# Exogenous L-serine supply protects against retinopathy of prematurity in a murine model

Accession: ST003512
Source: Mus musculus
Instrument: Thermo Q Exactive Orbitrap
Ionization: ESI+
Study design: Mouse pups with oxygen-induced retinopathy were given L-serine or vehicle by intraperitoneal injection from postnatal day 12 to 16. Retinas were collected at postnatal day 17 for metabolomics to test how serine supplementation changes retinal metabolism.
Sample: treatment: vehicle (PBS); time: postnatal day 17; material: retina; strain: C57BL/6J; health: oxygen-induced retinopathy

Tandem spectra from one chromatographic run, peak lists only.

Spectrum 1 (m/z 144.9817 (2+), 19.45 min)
<pre>
59.4269	17
59.6802	16
60.0612	22
61.4952	21
62.2091	18
62.9296	88
65.5248	21
69.8658	19
78.3546	27
78.4471	18
84.6762	17
87.2696	17
88.4539	17
121.9658	100
</pre>

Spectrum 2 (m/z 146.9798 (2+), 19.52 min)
<pre>
62.2133	33
64.9279	100
67.1588	32
69.0342	54
69.8945	39
74.1674	29
78.3263	32
78.3600	70
78.7588	38
88.4612	31
100.6442	40
100.6507	29
115.4844	39
123.9647	66
</pre>

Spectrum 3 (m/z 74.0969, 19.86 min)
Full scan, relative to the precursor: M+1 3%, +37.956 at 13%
<pre>
60.2540	4
60.7073	5
60.9680	6
62.1636	5
62.2114	6
62.4330	4
63.2527	4
63.8107	4
64.2326	4
65.8176	4
67.6142	4
69.8940	4
74.0970	100
</pre>

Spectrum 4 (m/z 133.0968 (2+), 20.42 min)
<pre>
52.2218	19
60.4463	22
61.3611	38
61.8951	20
62.2978	24
62.5674	20
63.1149	23
63.6714	22
69.8919	29
70.0656	100
78.3257	21
78.3585	32
82.9561	20
84.6740	37
</pre>

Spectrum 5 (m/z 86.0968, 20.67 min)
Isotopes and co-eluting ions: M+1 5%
<pre>
67.0903	2
69.0705	12
69.8921	2
86.0969	100
</pre>

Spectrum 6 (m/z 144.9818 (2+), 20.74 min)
<pre>
60.1906	21
62.2117	24
62.2960	22
62.5689	34
62.9297	100
64.0915	21
69.8676	22
69.8936	20
78.3586	19
78.9533	25
83.3702	21
84.6773	18
87.2691	19
121.9658	91
</pre>

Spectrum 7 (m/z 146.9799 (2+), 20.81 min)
<pre>
61.4948	50
62.2105	39
62.5693	51
63.8107	31
64.9279	71
69.0341	74
69.8925	35
78.3552	54
84.6778	57
92.4155	31
100.6435	39
123.9644	100
133.9924	40
157.2502	34
</pre>

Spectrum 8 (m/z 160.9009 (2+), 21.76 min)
<pre>
54.0325	24
55.9370	21
56.2850	31
61.0988	25
61.2308	22
62.2094	24
62.4332	27
62.7053	24
63.2541	25
78.3577	38
84.6779	36
88.4565	26
89.0883	21
160.9011	100
</pre>

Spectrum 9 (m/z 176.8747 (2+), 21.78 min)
<pre>
60.3190	13
62.2110	12
62.7264	14
63.8108	13
69.8914	15
78.3229	14
78.3542	21
83.7899	14
84.6733	14
84.6782	16
86.1592	12
100.6426	21
157.2469	14
176.8749	100
</pre>

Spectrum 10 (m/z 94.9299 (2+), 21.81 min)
<pre>
58.1266	41
59.4274	43
60.5759	34
62.2099	70
63.1164	40
63.3911	34
69.0122	35
78.3258	39
78.3574	65
79.5335	39
84.6731	59
88.4575	42
94.9301	100
100.6434	46
</pre>

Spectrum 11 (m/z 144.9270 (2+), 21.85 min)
<pre>
59.1758	15
61.6270	15
61.8934	18
62.1628	15
62.9296	100
63.3933	14
69.8928	18
78.3578	24
88.4594	18
100.6472	15
115.5388	19
121.9662	93
144.9272	29
157.2635	18
</pre>

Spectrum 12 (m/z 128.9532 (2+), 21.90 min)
<pre>
58.4329	12
59.8075	13
60.7076	13
61.4939	17
62.2096	17
62.2971	11
62.9824	82
67.1596	12
69.8919	21
78.3557	18
84.6761	20
94.6507	12
128.9536	100
133.9962	13
</pre>

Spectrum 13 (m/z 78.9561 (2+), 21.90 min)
<pre>
56.5165	52
57.8246	47
60.3196	46
61.4943	75
61.8928	65
62.2118	57
62.2974	69
63.2539	53
64.5175	43
69.8930	47
78.9561	100
84.6743	65
90.4920	45
95.1576	52
</pre>

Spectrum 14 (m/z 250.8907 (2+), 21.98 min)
<pre>
50.5285	4
61.2284	8
61.6272	5
62.2115	4
69.8651	4
78.3562	9
88.4531	4
100.6418	4
115.5343	5
128.9535	5
144.9273	100
179.0650	5
213.2255	14
213.2504	8
</pre>

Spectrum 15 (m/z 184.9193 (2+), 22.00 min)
<pre>
58.8031	25
59.3006	21
62.2112	37
63.8105	22
64.9466	21
69.8924	31
78.3264	20
78.3533	22
78.3577	24
84.6753	25
88.4541	27
133.9930	33
144.9270	100
183.3508	25
</pre>

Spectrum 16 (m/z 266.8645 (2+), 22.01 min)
<pre>
61.4936	8
62.2104	12
62.5675	13
63.8104	8
78.3554	12
84.6760	10
88.8580	8
115.5338	10
133.9940	8
144.9268	19
160.9012	100
187.1446	8
213.6328	19
213.6582	12
</pre>

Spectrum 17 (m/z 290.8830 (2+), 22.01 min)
<pre>
59.8061	6
61.8936	8
62.1615	6
62.2100	7
62.7055	6
69.8917	6
78.3565	7
88.4572	6
100.6450	7
128.9532	6
133.9940	6
144.9274	100
157.2587	5
290.8832	7
</pre>

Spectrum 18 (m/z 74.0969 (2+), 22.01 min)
<pre>
58.6785	2
59.9346	3
61.2295	3
62.2962	2
63.1151	2
63.8102	3
65.4538	3
69.8908	3
74.0970	100
75.9712	2
78.3576	4
82.3345	3
83.1614	3
84.6764	4
</pre>

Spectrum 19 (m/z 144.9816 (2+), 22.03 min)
<pre>
60.7079	24
61.7588	27
62.0275	25
62.0878	33
62.2098	34
62.9297	100
63.5305	33
64.8035	26
78.3556	25
78.3599	35
84.6755	32
88.4593	23
100.6440	24
121.9662	92
</pre>

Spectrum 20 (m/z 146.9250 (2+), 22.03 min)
<pre>
57.8237	41
61.2297	48
62.1615	48
62.4325	38
63.8093	47
64.9277	100
78.3554	55
84.6785	42
88.4568	40
100.6447	52
115.5365	42
123.9637	88
133.9967	40
146.9244	61
</pre>

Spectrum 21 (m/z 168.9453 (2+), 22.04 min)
<pre>
60.1905	17
60.5764	15
60.7062	17
62.0863	17
62.2098	21
64.2331	20
64.8027	15
69.8925	28
78.3534	18
78.3579	16
84.6742	20
88.4554	24
115.5370	18
128.9535	100
</pre>

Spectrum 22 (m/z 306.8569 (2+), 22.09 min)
<pre>
62.0881	12
62.2111	13
69.8937	11
78.3250	11
78.3552	16
84.6742	14
88.4574	12
100.6469	15
115.5320	11
144.9271	28
157.2574	12
160.9013	100
212.1580	67
281.3164	11
</pre>

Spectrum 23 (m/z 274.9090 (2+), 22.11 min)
<pre>
59.3016	4
61.7592	3
62.2111	4
62.9823	6
69.8932	3
78.3533	3
78.3579	3
84.6768	4
88.4593	3
128.9535	100
133.9967	3
214.4531	10
234.9173	5
274.9090	6
</pre>

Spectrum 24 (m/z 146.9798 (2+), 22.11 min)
<pre>
57.2240	44
60.1905	53
62.0892	40
62.7286	46
63.8093	42
64.9279	100
65.0921	40
67.0077	38
78.3557	50
84.6393	38
84.6760	48
88.4579	44
123.9644	92
133.9942	40
</pre>

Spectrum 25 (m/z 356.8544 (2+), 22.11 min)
<pre>
58.9884	18
60.3188	20
62.2115	23
62.5008	20
69.8928	31
78.3558	27
84.0045	22
84.3227	21
84.6766	25
88.4597	25
133.9965	28
144.9274	75
211.6731	100
356.8510	23
</pre>

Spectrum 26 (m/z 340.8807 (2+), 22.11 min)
<pre>
59.3008	17
59.8064	17
60.1267	17
60.8371	19
61.4928	20
62.2098	28
69.8643	16
78.3551	26
100.6432	20
128.9536	44
211.6629	100
279.5743	18
302.9345	17
353.8238	17
</pre>

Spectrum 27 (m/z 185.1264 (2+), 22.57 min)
<pre>
62.2091	6
64.0507	55
69.8935	6
75.0761	100
77.0919	4
78.3595	5
84.6713	4
100.6471	5
122.0844	25
133.9935	5
138.1056	9
157.2608	5
167.1036	10
185.1268	52
</pre>

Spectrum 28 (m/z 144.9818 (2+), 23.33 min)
<pre>
60.0624	25
60.8371	30
61.2295	40
61.6254	26
62.2092	24
62.7077	22
62.7301	21
62.9297	100
66.4089	21
78.3588	33
84.6722	34
90.0210	26
100.6481	26
121.9665	100
</pre>

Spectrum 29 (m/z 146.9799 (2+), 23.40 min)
<pre>
60.4474	71
62.2095	53
62.5681	37
63.1165	40
64.9279	100
69.0341	58
69.8919	46
78.3566	55
84.6745	58
86.1570	43
87.2681	45
88.4576	38
100.6452	54
123.9646	60
</pre>

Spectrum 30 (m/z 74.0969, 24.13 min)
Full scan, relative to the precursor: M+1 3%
<pre>
50.8367	3
56.5166	4
58.8028	3
59.8071	4
60.0626	3
60.9679	5
61.4942	4
61.8953	4
62.2080	5
62.2964	5
62.8419	3
69.8905	4
69.8941	6
74.0969	100
</pre>

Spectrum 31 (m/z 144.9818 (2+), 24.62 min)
<pre>
60.5773	19
61.8936	28
62.2075	19
62.7036	19
62.9297	100
63.3919	21
66.7087	19
78.3557	23
84.6736	34
88.4575	27
100.6462	22
115.4811	19
115.5389	21
121.9662	94
</pre>

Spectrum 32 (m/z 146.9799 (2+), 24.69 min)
<pre>
58.9261	45
59.6796	47
60.9673	51
62.2084	43
62.2964	44
62.5675	45
64.9278	84
69.0342	64
78.3573	80
84.6726	46
88.4559	53
123.9645	100
130.0789	42
137.3438	42
</pre>

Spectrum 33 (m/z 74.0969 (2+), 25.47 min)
<pre>
58.3090	3
58.6784	4
59.0511	4
61.2308	5
61.6283	5
62.0877	3
62.7050	3
62.7252	3
63.5315	4
69.8896	4
74.0970	100
78.3556	6
84.6712	4
88.4531	4
</pre>

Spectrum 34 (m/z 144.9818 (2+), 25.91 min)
<pre>
58.3107	28
61.4945	27
61.6271	21
62.7721	23
62.9297	100
62.9776	29
63.9501	25
69.8934	38
78.3574	40
84.6741	31
87.2686	21
88.4570	24
121.9662	99
157.2608	31
</pre>

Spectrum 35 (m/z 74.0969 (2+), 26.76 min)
<pre>
58.5550	3
58.8029	3
61.8937	4
62.1618	3
62.2097	4
64.6602	3
67.0087	4
69.8934	3
74.0970	100
78.3568	4
84.5095	3
84.6737	4
88.4570	4
91.6872	4
</pre>

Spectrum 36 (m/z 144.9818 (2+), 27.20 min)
<pre>
56.7520	13
61.3603	17
61.4941	23
62.2083	19
62.9297	100
69.9200	14
78.3569	24
84.6706	23
88.4578	23
91.8520	14
106.9779	13
121.9659	56
157.2619	20
164.5173	15
</pre>

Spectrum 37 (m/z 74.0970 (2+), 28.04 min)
<pre>
61.3596	3
61.8937	3
62.0886	3
62.7048	3
62.7288	3
63.1176	3
63.8105	3
69.8893	3
69.8930	3
74.0970	100
78.3545	3
78.3590	3
84.6722	3
88.4562	3
</pre>

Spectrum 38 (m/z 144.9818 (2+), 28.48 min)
<pre>
57.8235	23
59.4266	28
60.8363	28
61.6279	32
62.2070	30
62.2978	32
62.9297	100
63.1159	28
84.6728	30
88.4581	25
92.6570	23
115.5399	28
121.9661	89
133.9950	27
</pre>

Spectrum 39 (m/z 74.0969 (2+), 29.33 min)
<pre>
59.4273	4
60.4472	5
60.8371	3
61.6263	5
62.2089	4
63.1173	3
63.9504	3
69.8923	4
74.0970	100
78.3549	5
79.4860	3
79.5339	3
84.6706	3
94.0754	3
</pre>

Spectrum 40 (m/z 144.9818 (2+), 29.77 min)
<pre>
60.9684	27
61.2308	28
62.2061	29
62.7299	28
62.9297	83
63.8101	33
66.5579	31
69.8919	46
78.3588	26
84.6744	27
88.4580	45
100.6428	25
115.5377	33
121.9659	100
</pre>
